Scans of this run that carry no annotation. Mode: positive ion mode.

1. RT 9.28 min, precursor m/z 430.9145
226.9491	100
429.3701	92
90.9750	52
158.9622	31
429.3177	21
294.9415	20
177.0897	19
429.2812	17
233.1496	17
191.0680	16
149.0972	14
163.1104	14
205.1227	13
107.9695	11
184.8853	11
165.0899	10
139.0793	10
165.0701	10
428.6952	9
365.1561	9
428.7288	9
342.2185	8

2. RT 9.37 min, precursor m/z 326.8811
90.9758	100
158.9650	65
263.8837	16
233.9041	10
159.9409	6
280.9658	5
228.8812	5
243.8799	5
266.2399	5
300.9240	5
170.0299	5
214.8779	5
261.9882	5
135.0003	4
194.0721	4
208.9167	4
253.8996	4
287.0265	4
159.9695	4
190.9056	4
286.9839	4
310.0099	4

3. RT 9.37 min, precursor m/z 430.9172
226.9502	100
165.0909	26
158.9649	25
429.3701	22
90.9747	18
429.3209	17
165.0298	8
226.9167	8
163.1102	7
177.0903	7
125.0341	7
294.2085	7
191.0835	7
193.1617	7
362.9171	7
389.3544	7
149.0248	6
284.9861	6
361.1692	6
91.9787	6
139.1465	6
217.2182	6

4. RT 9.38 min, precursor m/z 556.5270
264.2681	100
556.5323	91
536.5024	71
537.4986	41
538.5147	30
265.2738	28
252.2686	26
282.2755	21
518.4969	18
539.5214	16
554.3654	16
265.2440	14
253.2711	12
300.2907	11
218.9217	10
519.4818	10
520.5103	8
123.1184	8
234.2285	8
506.4908	8
272.2595	7
554.3105	7

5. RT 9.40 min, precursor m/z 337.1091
335.1538	100
198.9935	69
169.0383	65
332.7302	65
317.1922	59
263.1584	53
203.0484	43
209.0132	41
241.9678	41
170.9594	39
279.1136	39
151.0907	37
252.9639	37
294.9838	37

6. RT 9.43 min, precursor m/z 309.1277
309.1316	100
307.1885	18
307.1489	8
164.0824	7
279.1513	6
240.9667	5
82.9420	5
306.6832	5
183.0787	4
262.9700	4

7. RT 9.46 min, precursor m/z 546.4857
546.4798	100
544.5550	13
527.5401	12
265.2756	12
504.4322	10
306.1785	8
532.2924	8
298.3300	8
349.1366	7
475.1561	7
159.1231	7
544.5079	7
498.4662	6
498.9464	6
486.3947	5

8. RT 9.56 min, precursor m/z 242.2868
242.2849	100
107.9652	12
184.8905	7
174.0923	6
85.1002	5
108.0798	4
98.0350	4
135.9864	4
141.1044	4
227.0965	4

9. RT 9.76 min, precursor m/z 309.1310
309.1303	100
90.9774	10
307.1899	9
167.0683	6
307.1090	6
307.1606	6
101.0725	6
140.9772	5
242.0042	4
270.2782	4
285.0291	4
307.2861	4

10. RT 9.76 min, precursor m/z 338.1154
338.1160	100
135.0069	68
269.8726	40
190.8981	39
193.0538	32
203.1448	22

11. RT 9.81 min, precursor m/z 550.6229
550.6276	100
298.3469	14
226.9533	8
218.9146	6
299.3510	5
80.9445	5
158.9622	5
353.2201	4
548.6497	4
119.0912	4
200.9544	3
142.9391	3
250.9754	3
347.1982	3
462.7313	3
394.8804	3
323.1781	3
336.0078	3
345.1811	3
547.3514	3
511.0354	3
175.9587	2

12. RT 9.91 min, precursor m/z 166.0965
166.0979	100
124.0876	40
125.0658	10
125.0851	9
120.9815	7
126.0795	6
81.0434	5
148.0854	5
138.0231	4

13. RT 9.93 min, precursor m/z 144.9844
121.9658	100
144.9823	32
131.9606	11
123.9629	8

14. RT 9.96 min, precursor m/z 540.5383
540.5303	100
522.5250	82
284.2939	29
523.5245	25
282.2765	21
336.9290	21
302.2993	17
200.9549	14
90.9726	13
500.9918	13
268.9464	12
285.3043	9
538.2545	8
148.9845	8
166.9828	8
256.2594	8
470.9843	8
537.5605	8
200.2104	7
266.2904	7
302.8260	7
347.3473	7

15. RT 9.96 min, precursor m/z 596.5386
226.9497	100
313.2735	64
158.9639	39
90.9765	28
339.2875	28
430.9101	26
578.5289	24
577.5316	23
362.9208	22
294.9025	13
342.9354	12
190.9313	11
216.9243	11
321.8587	10
340.2888	9
170.0293	9
326.8890	8
359.2354	8
300.2812	8
505.9288	8
81.0682	8
226.9181	8

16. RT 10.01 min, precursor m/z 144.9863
121.9656	100
131.9613	13
123.9665	3

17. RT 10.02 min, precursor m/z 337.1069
337.1038	100
335.1798	5
131.0124	5
171.0171	5
271.1434	5
131.0436	5
133.9632	4
183.0600	3
335.1439	3
135.0001	3
163.1047	3

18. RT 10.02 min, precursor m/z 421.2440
221.0542	100
321.1402	58
419.2847	53
265.0457	45
193.0833	43
164.9935	40
216.9252	40
226.9498	40
146.9809	38
181.9465	38
167.8279	36
192.0672	34
237.1083	32
292.0652	32
321.1216	30

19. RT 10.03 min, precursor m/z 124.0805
116.9784	100
82.9354	50

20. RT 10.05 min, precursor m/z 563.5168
226.9527	100
563.5214	68
561.3309	40
158.9624	31
90.9773	26
362.9351	25
560.5108	23
227.9537	23
560.3821	21
139.1379	18
282.2769	17
561.4058	16
493.3636	15
560.8846	15
561.5060	15
561.5289	15
310.3045	15
120.9852	14
268.3028	13
362.8585	13
430.8874	13
122.9837	12

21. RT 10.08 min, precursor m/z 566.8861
226.9531	100
362.9300	27
158.9642	23
294.9395	19
282.2702	12
430.8939	10
296.9219	9
504.0089	8
400.2747	8
499.0548	8
365.1021	7
524.8156	7
312.3341	7
498.9652	6
298.9708	6
139.1134	6
227.9575	6
499.0107	6
183.1539	6
270.9496	6
499.2056	6
90.9693	5

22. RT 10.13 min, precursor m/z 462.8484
226.9510	100
90.9763	69
158.9646	60
326.8788	15
191.0659	9
461.2041	9
148.0122	8
113.0147	8
351.1797	8
333.7734	7
358.9913	7
159.9620	7
268.9863	7
460.4338	7
91.9812	6
227.9521	6
367.2965	6
149.8864	6
228.9048	6
108.9836	5
297.1295	5
229.1219	5

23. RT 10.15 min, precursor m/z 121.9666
121.9664	100
82.0651	7
117.9444	5
98.9468	4

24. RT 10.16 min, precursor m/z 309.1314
309.1315	100
172.9787	24
224.0588	11
107.9643	8
307.1621	8
158.9674	7
193.0838	7
90.9754	6
307.0450	5
186.9934	5

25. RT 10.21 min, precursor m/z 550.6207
550.6277	100
298.3437	12
243.9413	6
213.0509	3
276.9477	3
547.3348	3
158.9631	3
479.9850	3
331.9939	2
90.9741	2
361.8192	2
133.0898	2
548.6312	2
448.7168	2
548.3621	2
548.1334	2
268.3071	2
411.9946	2
512.9948	2
226.9541	2
233.0197	2
299.3453	2

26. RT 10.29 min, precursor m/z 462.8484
226.9519	100
158.9649	54
90.9758	33
124.0919	14
440.9894	11
292.9907	10
202.0177	10
211.0850	8
214.9642	8
258.9958	8
237.0305	8
255.1218	8
337.0018	7
190.0182	7
297.0309	7
162.0153	7
207.1009	7
376.1651	7
329.1205	6
352.7975	6
80.9480	6
176.9742	6

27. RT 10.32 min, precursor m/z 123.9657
123.9691	100
83.0599	89
84.0554	25

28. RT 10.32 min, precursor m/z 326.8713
90.9758	100
158.9642	54
190.9663	10
190.8898	9
279.9042	8
190.9885	7
251.9128	6
87.9737	5
159.0087	5
120.9869	4
202.8743	4
200.9765	4
325.2847	4
225.1129	4
325.2325	4
176.9764	3
108.9886	3
123.9301	3
261.1269	3
137.0590	3
254.1924	3
261.8918	3

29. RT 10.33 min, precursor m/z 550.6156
298.3463	100
90.9761	34
239.7352	26
226.9514	26
243.9433	22
227.9602	21
481.0016	21
282.9554	20
211.0303	19
316.1172	17
158.9443	16
344.9378	16
285.7804	15
300.2997	15
245.9483	15
296.3308	15
297.3349	15
367.0356	15
437.0021	14
297.7791	13
546.3455	13
276.9481	13

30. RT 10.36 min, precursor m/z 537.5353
282.2809	100
537.5294	75
299.3053	52
283.2848	35
281.2920	34
184.9447	10
405.1610	9
284.2818	9
471.0092	8
152.9621	8
158.9622	8
304.9816	7
109.1000	7
140.9705	7
264.2640	7
243.9442	7
336.9250	7
496.9563	7
198.9628	6
200.9537	6
301.0244	6
87.9768	6

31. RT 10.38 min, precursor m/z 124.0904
124.0868	100
83.0617	5

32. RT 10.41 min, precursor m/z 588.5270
226.9482	100
160.9616	53
248.9837	53
220.1008	47
423.0197	45
293.0385	42
355.1088	40
518.9785	39
446.1879	37
188.0348	35
284.9182	35
425.0193	34
466.2356	34
351.0035	32
383.1844	32
404.9643	32
449.2484	32
585.4268	32
586.0457	32
216.9223	31
456.9394	31
558.0131	31

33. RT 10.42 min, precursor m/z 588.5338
588.5384	100
226.9523	16
90.9771	12
558.0306	9
195.0013	8
122.8895	7
317.0083	7
184.9009	7
434.9443	7
282.9796	6
361.2009	6
586.2321	6
184.9678	6
282.9540	6
585.5417	6
107.9690	6
168.0067	6
299.9650	5
420.4578	5
227.9549	5
247.1234	5
450.3199	5

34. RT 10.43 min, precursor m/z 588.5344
588.5376	100
226.9542	9
586.0286	5
352.9000	3
106.9502	3
389.0225	3
420.9047	2
494.8879	2
515.2852	2
420.8201	2
564.0601	2
252.2740	2
184.8914	2
354.9665	2
413.0396	2
252.8796	2
252.9674	2
314.1978	2
452.0146	2
545.4171	2
386.9851	2
585.5892	2

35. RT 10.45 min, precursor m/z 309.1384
90.9746	100
307.2192	86
307.0848	80
172.9799	77
251.1229	63
263.9543	57
123.0399	49
307.1531	49
240.9660	46

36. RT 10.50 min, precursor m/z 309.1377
90.9786	100
307.2733	62
137.0567	60
275.1659	51
239.0950	49
307.1562	49
306.9937	47
193.1904	40
223.0941	40
264.9557	36
253.1376	34
307.1893	34

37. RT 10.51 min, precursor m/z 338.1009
338.1048	100
90.9772	58
132.9866	35
226.9489	32
170.9655	29
132.9515	23
273.1142	22
335.1460	21
296.0478	20
271.1033	19
159.9417	17
311.1055	16
184.8898	15
200.9385	15
336.2212	14
269.0433	13

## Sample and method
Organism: Homo sapiens
Mass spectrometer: impact
Study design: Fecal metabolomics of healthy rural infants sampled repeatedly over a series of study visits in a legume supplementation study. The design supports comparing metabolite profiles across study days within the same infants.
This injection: material: feces; clinical group: healthy; time: day 6; method: C18 reverse phase, ESI positive, Maxis Impact HD; extract: ethanol-water (9:1)
Title: Malawi Legume Study
Tags: Stool, metabolomics
Repository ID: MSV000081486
